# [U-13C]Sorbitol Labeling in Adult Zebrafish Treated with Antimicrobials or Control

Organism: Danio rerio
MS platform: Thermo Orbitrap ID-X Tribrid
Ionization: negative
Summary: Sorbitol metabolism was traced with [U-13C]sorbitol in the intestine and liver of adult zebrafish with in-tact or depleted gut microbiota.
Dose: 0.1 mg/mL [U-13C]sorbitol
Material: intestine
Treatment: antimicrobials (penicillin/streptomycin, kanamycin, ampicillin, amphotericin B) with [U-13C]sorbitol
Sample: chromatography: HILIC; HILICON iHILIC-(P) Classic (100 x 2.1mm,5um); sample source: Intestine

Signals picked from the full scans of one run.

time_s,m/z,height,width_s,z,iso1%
5,156.991,2.8e5,5,1,2
5,155.002,2.6e5,7,-,-
5,123.902,1.8e5,3,-,-
6,112.986,5.4e5,3,1,1
6,162.983,2.5e5,22,1,1
7,141.017,1.2e6,6,1,3
8,112.986,5.4e5,5,-,-
10,112.986,4.7e5,5,-,-
11,141.017,9.1e5,4,-,-
14,141.017,8.1e5,2,-,-
19,112.986,4.3e5,7,-,-
19,155.002,2.0e5,2,-,-
21,112.986,4.1e5,2,-,-
21,146.966,4.0e5,63,-,-
24,119.035,7.5e5,2,-,-
25,112.986,3.9e5,7,-,-
28,155.002,2.0e5,2,-,-
29,155.002,2.1e5,9,-,-
31,112.986,3.6e5,6,-,-
33,141.017,6.4e5,2,-,-
39,112.986,3.6e5,4,-,-
42,119.035,7.7e5,3,-,-
42,112.986,3.5e5,7,-,-
48,112.986,3.3e5,8,-,-
48,155.002,2.0e5,2,-,-
52,119.035,7.7e5,2,-,-
52,141.017,6.4e5,2,-,-
52,155.002,2.0e5,2,-,-
54,112.986,3.1e5,2,-,-
58,119.035,7.8e5,3,-,-
58,112.986,3.0e5,2,-,-
65,155.002,2.2e5,2,-,-
67,112.986,3.5e5,10,-,-
68,155.002,2.6e5,8,-,-
69,119.035,8.8e5,2,-,-
70,509.331,1.6e6,4,1,32
71,865.503,1.0e6,3,1,54
71,525.326,4.1e5,4,1,27
72,119.035,1.7e6,3,-,-
72,465.305,2.4e5,3,1,22
73,325.185,2.5e5,3,1,11
73,311.169,1.9e5,4,1,13
75,521.385,3.5e5,5,1,30
75,434.237,7.8e5,6,1,24
76,524.305,4.7e5,4,1,30
76,331.264,3.8e5,5,1,23
76,386.237,2.0e5,5,1,21
76,327.233,6.1e7,5,1,24
76,329.248,6.8e6,5,1,19
76,362.237,1.8e6,4,1,14
76,307.264,6.7e5,5,1,21
76,309.280,6.2e5,5,1,16
76,408.221,4.4e5,5,1,26
76,655.473,3.6e5,4,1,41
76,229.054,5.1e5,3,1,10
76,283.243,4.0e5,5,-,-
77,305.248,3.6e5,5,1,22
77,301.218,8.7e6,5,1,18
77,303.233,5.6e6,5,1,16
77,283.264,1.1e6,5,1,16
77,499.310,2.5e5,6,1,31
77,332.190,1.8e5,4,1,22
78,279.233,2.6e7,5,1,19
78,281.249,9.2e6,5,1,17
78,413.291,3.4e5,5,1,26
78,389.291,2.3e5,6,1,21
78,255.233,5.0e6,5,1,11
78,277.217,7.8e5,5,1,14
78,253.217,3.3e5,5,1,15
78,327.246,2.3e5,4,-,-
79,197.118,6.2e5,2,-,-
79,384.185,2.0e5,7,1,24
79,239.129,8.1e5,4,1,10
80,197.118,1.1e6,5,1,6
80,328.159,3.6e5,5,1,16
80,325.202,2.5e5,5,1,22
80,450.232,1.9e5,9,1,28
81,424.216,2.8e5,8,1,23
81,454.227,1.2e6,5,1,20
81,326.143,2.6e5,5,-,-
82,378.232,4.5e6,5,1,15
82,199.170,2.2e5,6,1,10
82,309.171,4.0e5,6,1,14
83,293.176,8.3e6,5,1,18
84,442.227,3.7e5,7,1,25
84,300.127,2.5e5,5,1,17
85,301.627,1.8e5,5,2,20
85,171.139,5.8e5,2,1,8
85,370.169,4.2e5,4,1,14
85,513.289,6.3e5,6,1,27
86,119.035,2.3e6,8,-,-
86,348.185,2.5e5,5,1,16
86,274.112,2.0e5,5,1,9
86,298.112,1.9e5,5,1,14
86,440.211,2.8e5,9,1,23
86,346.169,2.5e5,6,-,-
87,157.123,3.3e6,2,1,6
87,476.278,6.8e5,5,1,24
87,515.305,2.1e7,6,1,31
87,308.027,4.0e5,4,-,-
87,499.274,2.0e5,5,1,27
88,157.123,3.0e6,3,-,-
88,119.035,2.2e6,3,-,-
88,414.196,1.9e5,5,1,18
89,344.154,7.8e5,2,1,13
89,501.289,4.8e5,3,1,24
89,346.133,4.5e5,2,1,13
89,153.056,3.5e5,2,-,-
89,392.211,2.5e5,6,-,-
89,143.108,2.3e5,2,1,10
89,538.320,1.8e5,2,1,33
89,388.180,6.8e5,2,1,15
89,427.180,5.3e5,3,1,20
89,381.192,2.8e5,3,1,27
89,458.222,1.9e5,6,-,-
90,532.325,3.7e5,3,-,-
90,248.096,4.7e5,3,-,-
90,545.315,3.3e5,4,1,25
90,364.180,2.7e5,4,-,-
90,173.424,2.6e5,2,-,-
90,171.102,1.9e5,3,-,-
91,192.049,8.1e5,4,1,11
91,545.279,2.9e5,4,1,21
91,290.106,2.6e5,4,-,-
91,304.112,2.4e5,3,-,-
91,436.283,2.4e5,4,1,45
91,336.149,2.1e5,4,-,-
91,289.102,2.0e5,4,-,-
91,531.300,2.4e8,3,1,31
91,514.285,6.6e6,3,1,25
91,498.290,6.6e6,3,1,20
91,529.284,2.0e6,5,1,30
91,534.298,1.8e6,3,1,19
91,333.091,1.7e6,4,1,15
91,480.310,1.6e6,4,1,26
91,452.278,1.4e6,4,1,21
91,524.300,4.2e5,4,1,26
91,478.294,3.7e5,4,1,24
91,517.284,3.5e5,4,1,29
91,362.164,3.3e5,4,1,32
91,132.827,3.1e5,3,-,-
91,132.825,3.1e5,4,-,-
91,348.102,1.8e6,4,1,15
91,547.294,6.0e5,4,1,33
91,554.346,5.9e5,4,1,26
91,207.060,4.8e5,4,1,7
91,266.588,4.5e5,2,2,16
96,119.035,2.4e6,6,-,-
98,119.035,2.3e6,3,-,-
101,119.035,2.1e6,3,-,-
102,141.017,5.8e5,18,-,-
110,119.035,2.1e6,9,1,3
113,480.310,3.3e5,20,1,21
113,452.278,2.6e5,20,1,21
113,554.346,1.8e5,6,1,28
114,119.035,2.4e6,4,-,-
118,119.035,2.2e6,2,-,-
120,119.035,2.3e6,4,-,-
120,531.276,4.9e5,12,1,16
121,266.588,2.5e5,12,-,-
121,514.285,2.7e6,17,1,24
122,427.179,2.2e5,9,1,26
124,348.102,5.8e5,23,-,-
124,245.049,4.0e5,13,1,11
126,119.035,2.1e6,2,-,-
128,119.035,2.4e6,3,-,-
131,155.002,5.1e5,20,-,-
133,116.929,3.8e5,15,-,-
133,248.096,5.6e5,6,1,11
134,112.986,1.3e6,5,-,-
134,344.154,2.3e5,5,-,-
135,515.305,2.2e7,2,1,29
135,513.289,8.4e5,2,-,-
135,388.180,4.5e5,2,-,-
135,399.148,3.7e5,1,-,-
135,259.064,2.7e5,1,-,-
135,476.278,2.6e5,1,-,-
135,336.149,2.6e5,4,-,-
136,501.289,4.9e5,4,-,-
137,173.423,2.1e6,2,-,-
137,192.049,6.5e5,4,-,-
137,173.425,7.4e5,2,-,-
137,364.180,4.3e5,3,-,-
137,515.268,3.3e5,3,-,-
137,360.149,2.1e5,4,-,-
138,531.300,8.1e8,2,1,31
138,498.290,1.5e7,2,1,24
138,529.284,7.0e6,2,1,27
138,547.294,1.8e6,3,-,-
138,290.107,1.4e6,2,-,-
138,517.284,1.3e6,2,1,25
138,132.825,1.1e6,3,-,-
138,132.827,1.0e6,1,-,-
138,545.279,9.2e5,3,-,-
138,545.314,7.4e5,1,-,-
138,513.288,4.8e5,1,-,-
138,133.076,4.4e5,2,-,-
138,473.257,3.9e5,1,-,-
138,132.951,3.9e5,1,-,-
138,262.075,3.5e5,2,-,-
138,254.049,2.5e5,1,-,-
138,266.588,3.2e6,2,-,-
138,242.049,1.9e6,2,-,-
138,532.322,1.0e6,2,-,-
138,333.091,9.6e5,2,-,-
138,267.090,4.8e5,1,-,-
138,478.294,3.3e5,3,1,18
138,129.056,2.2e5,2,-,-
138,457.153,1.9e5,1,-,-
139,452.278,1.3e6,4,-,-
139,480.310,1.2e6,4,1,26
139,524.300,5.3e5,4,1,22
139,436.283,2.3e5,3,-,-
139,207.060,8.1e5,3,-,-
139,304.112,3.0e5,3,-,-
139,554.346,2.9e5,7,-,-
139,348.103,2.8e6,6,1,13
139,187.097,1.8e5,4,-,-
141,228.034,1.5e6,4,1,5
142,119.035,2.4e6,6,-,-
144,119.035,2.3e6,2,1,3
146,119.035,2.3e6,2,-,-
146,514.285,9.5e6,7,1,30
147,129.019,8.5e5,4,-,-
149,119.035,2.1e6,6,-,-
149,129.019,9.7e5,6,1,3
150,141.017,4.2e5,2,-,-
153,155.002,2.1e5,7,-,-
154,112.986,2.8e5,12,-,-
154,111.020,2.0e5,4,-,-
154,119.035,1.5e6,9,-,-
154,111.020,3.2e5,2,1,2
157,111.020,1.7e6,4,-,-
157,124.992,6.7e5,2,1,1
157,124.991,6.8e5,7,1,0
159,111.020,1.7e6,5,1,3
159,204.981,3.1e6,7,1,6
161,117.056,2.2e5,3,1,2
162,117.056,2.4e5,8,1,1
163,121.030,6.8e5,7,1,5
164,119.035,8.2e5,9,-,-
164,115.004,3.2e5,3,1,2
166,115.004,3.4e5,5,1,1
166,155.002,2.1e5,13,-,-
167,121.030,2.8e5,2,-,-
168,112.986,2.5e5,2,-,-
170,112.986,2.8e5,5,-,-
175,112.986,2.6e5,2,-,-
176,498.326,2.0e5,11,1,22
177,112.986,2.7e5,3,-,-
178,141.017,5.5e5,3,1,3
178,112.986,2.8e5,7,-,-
180,119.035,7.7e5,2,1,3
180,141.017,5.7e5,2,1,2
180,155.002,2.4e5,77,-,-
181,119.035,7.6e5,5,1,3
181,141.017,5.6e5,18,-,-
185,112.986,2.8e5,8,-,-
186,119.035,7.8e5,5,-,-
188,234.081,8.2e5,11,1,6
189,119.035,7.3e5,4,-,-
197,145.014,3.5e5,8,1,3
198,141.017,4.8e5,4,-,-
200,326.111,8.7e5,11,-,-
200,134.047,4.1e5,11,1,2
203,119.035,7.0e5,16,-,-
203,112.986,2.9e5,6,-,-
203,103.040,2.4e5,4,-,-
205,112.986,2.8e5,8,-,-
207,103.040,5.6e5,5,1,2
207,175.025,2.5e5,6,1,3
209,115.040,3.4e5,8,1,1
210,175.025,2.0e5,4,1,1
211,103.040,1.0e6,5,-,-
211,110.976,2.3e5,8,-,-
212,115.040,3.0e5,5,-,-
213,119.035,6.3e5,3,-,-
214,103.040,1.1e6,5,1,3
218,119.035,6.4e5,2,-,-
219,112.986,2.7e5,2,-,-
220,103.040,8.5e5,7,-,-
221,112.986,2.8e5,3,-,-
222,243.063,7.9e5,10,1,6
222,306.058,4.6e5,12,1,5
222,303.084,2.9e5,10,-,-
224,112.986,3.0e5,9,-,-
225,87.009,2.2e5,4,-,-
228,119.035,7.2e5,7,-,-
229,135.031,3.4e5,4,-,-
229,87.009,2.9e5,3,1,1
232,87.009,2.8e5,5,-,-
232,135.031,6.5e5,8,1,3
233,119.035,7.2e5,11,-,-
234,112.986,2.8e5,2,1,1
236,357.102,4.6e5,9,1,11
236,112.986,2.8e5,8,1,1
236,141.017,5.2e5,2,-,-
239,253.093,6.0e5,11,1,5
241,112.986,2.8e5,11,-,-
243,101.025,3.5e5,4,1,1
245,155.002,2.0e5,3,-,-
245,71.014,2.4e5,2,-,-
247,71.014,3.0e5,3,1,1
248,101.024,7.0e5,8,1,2
248,71.014,3.0e5,2,1,1
250,71.014,3.0e5,2,-,-
251,71.014,2.4e5,4,-,-
252,101.025,4.7e5,2,-,-
253,112.986,2.9e5,5,-,-
254,141.017,5.4e5,22,-,-
256,112.986,2.8e5,4,1,1
257,119.035,7.7e5,26,1,4
259,112.986,2.5e5,2,-,-
262,146.966,3.0e5,10,-,-
264,236.005,1.8e5,18,-,-
264,254.016,7.8e5,22,1,4
266,119.035,7.5e5,2,-,-
268,103.040,4.6e5,2,-,-
268,119.035,7.3e5,4,-,-
268,146.966,2.1e5,5,-,-
273,103.040,1.0e6,8,1,3
276,119.035,6.9e5,6,-,-
277,103.040,7.2e5,3,-,-
277,112.986,2.8e5,11,1,1
279,103.040,5.2e5,2,-,-
279,151.026,3.3e5,2,1,3
279,112.986,2.8e5,2,1,1
280,119.035,6.8e5,8,-,-
280,141.017,5.3e5,24,-,-
280,103.040,4.6e5,4,-,-
280,151.026,3.6e5,5,1,2
280,112.986,2.9e5,4,-,-
280,218.104,2.0e5,9,1,4
281,89.025,1.9e5,18,-,-
283,176.093,9.1e5,10,1,5
284,89.025,1.1e6,2,-,-
284,119.035,5.9e5,2,-,-
284,112.986,2.8e5,9,-,-
285,89.025,2.7e6,2,-,-
289,89.025,7.8e6,4,1,3
291,267.074,2.9e6,10,1,11
293,89.025,8.7e6,4,1,4
294,90.028,3.6e5,6,1,3
294,89.025,8.2e6,2,1,0
296,89.025,8.2e6,5,1,0
296,90.028,3.1e5,2,-,-
297,90.028,3.0e5,5,-,-
300,89.025,5.4e6,4,1,3
301,130.088,3.0e6,2,-,-
302,89.025,3.3e6,3,-,-
304,164.072,2.6e6,11,1,10
304,130.088,5.3e6,5,1,0
305,131.091,3.4e5,5,1,1
306,89.025,1.8e6,4,-,-
306,130.088,5.2e6,7,1,0
307,131.091,3.6e5,5,1,1
308,141.018,3.2e5,4,-,-
310,89.025,8.4e5,2,-,-
311,89.025,7.1e5,3,-,-
311,112.986,2.3e5,4,-,-
314,112.986,2.6e5,4,-,-
314,119.035,7.5e5,2,-,-
315,141.017,5.3e5,25,-,-
316,199.038,1.0e6,7,1,3
316,112.986,2.6e5,3,1,0
316,89.025,4.7e5,5,-,-
317,130.088,1.2e6,4,-,-
319,149.046,2.1e5,7,1,2
319,119.035,8.0e5,6,1,3
321,283.079,3.3e5,22,-,-
321,89.025,3.3e5,2,-,-
322,130.088,2.6e6,7,1,0
322,301.058,3.6e5,5,1,6
322,89.025,3.3e5,8,-,-
322,112.986,2.1e5,2,-,-
323,119.035,8.2e5,14,-,-
323,112.986,2.2e5,7,-,-
324,171.067,1.3e6,6,1,7
327,101.025,1.8e5,4,-,-
328,130.088,2.3e6,4,-,-
328,191.020,2.5e5,5,1,1
328,101.025,1.8e5,11,1,2
329,220.083,2.8e5,36,-,-
330,89.025,2.6e5,8,-,-
331,254.982,1.2e6,7,1,3
331,130.088,9.7e5,3,-,-
332,124.992,1.1e6,2,-,-
334,112.986,2.5e5,3,-,-
334,124.992,1.1e6,4,1,1
335,128.036,3.1e5,4,1,2
336,150.043,3.3e5,6,1,1
336,128.036,3.1e5,2,1,2
336,89.025,2.4e5,2,1,1
337,89.025,2.4e5,3,1,1
337,119.035,8.0e5,3,-,-
337,124.992,5.6e5,4,-,-
337,112.986,2.7e5,4,-,-
337,128.036,2.4e5,3,1,3
339,89.025,2.5e5,5,-,-
340,112.986,2.8e5,4,-,-
